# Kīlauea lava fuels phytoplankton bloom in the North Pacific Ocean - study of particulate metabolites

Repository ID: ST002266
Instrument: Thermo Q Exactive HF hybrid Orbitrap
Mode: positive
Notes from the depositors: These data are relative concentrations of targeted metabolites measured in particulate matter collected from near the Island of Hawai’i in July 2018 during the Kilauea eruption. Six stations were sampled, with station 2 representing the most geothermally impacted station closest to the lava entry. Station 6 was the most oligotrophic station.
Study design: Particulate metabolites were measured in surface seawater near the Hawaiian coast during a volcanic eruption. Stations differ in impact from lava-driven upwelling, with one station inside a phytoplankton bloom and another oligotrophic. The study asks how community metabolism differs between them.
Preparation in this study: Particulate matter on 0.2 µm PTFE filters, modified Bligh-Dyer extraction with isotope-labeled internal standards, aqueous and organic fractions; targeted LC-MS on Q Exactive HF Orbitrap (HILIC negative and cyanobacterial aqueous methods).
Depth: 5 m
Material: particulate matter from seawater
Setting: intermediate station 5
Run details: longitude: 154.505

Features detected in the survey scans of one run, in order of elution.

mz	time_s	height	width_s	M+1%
198.1852	550	4.8e4	4	-
167.5483	551	1.1e5	7	-
196.1516	551	3.4e4	14	-
95.0496	551	2.4e5	15	-
180.5746	551	4.7e4	2	-
183.0362	551	3.3e4	48	-
214.0638	551	3.3e4	12	-
188.5633	552	2.3e5	1	-
102.0916	552	8.8e4	4	-
156.9906	552	1.7e5	6	-
209.0766	552	8.8e4	2	-
318.3002	552	5.1e5	3	19
169.0087	552	6.3e4	38	-
195.0315	552	4.5e4	30	-
180.5436	552	4.0e4	10	-
196.5496	553	4.7e4	15	-
181.0716	553	3.5e4	12	-
140.1433	553	3.4e4	5	-
341.1957	553	5.5e4	3	-
267.1225	553	3.3e4	3	-
288.2532	553	6.7e4	4	-
222.6055	553	6.3e4	10	-
102.0425	553	5.3e4	8	-
197.0199	553	5.2e4	2	-
209.0365	554	4.3e4	127	-
295.1902	554	1.2e5	3	24
218.1570	554	4.0e4	12	-
209.0765	555	9.5e4	2	-
140.0212	555	4.9e5	423	-
286.9418	555	1.5e5	421	-
200.9912	555	3.6e4	27	-
344.8093	555	3.5e4	14	-
197.0200	555	5.4e4	3	-
283.1327	555	4.5e4	3	-
102.0916	556	8.3e4	2	-
304.6902	556	3.3e4	32	-
156.9840	557	6.6e5	658	-
102.0424	557	4.8e4	4	-
218.1570	557	3.3e4	10	-
125.0380	557	1.7e5	16	-
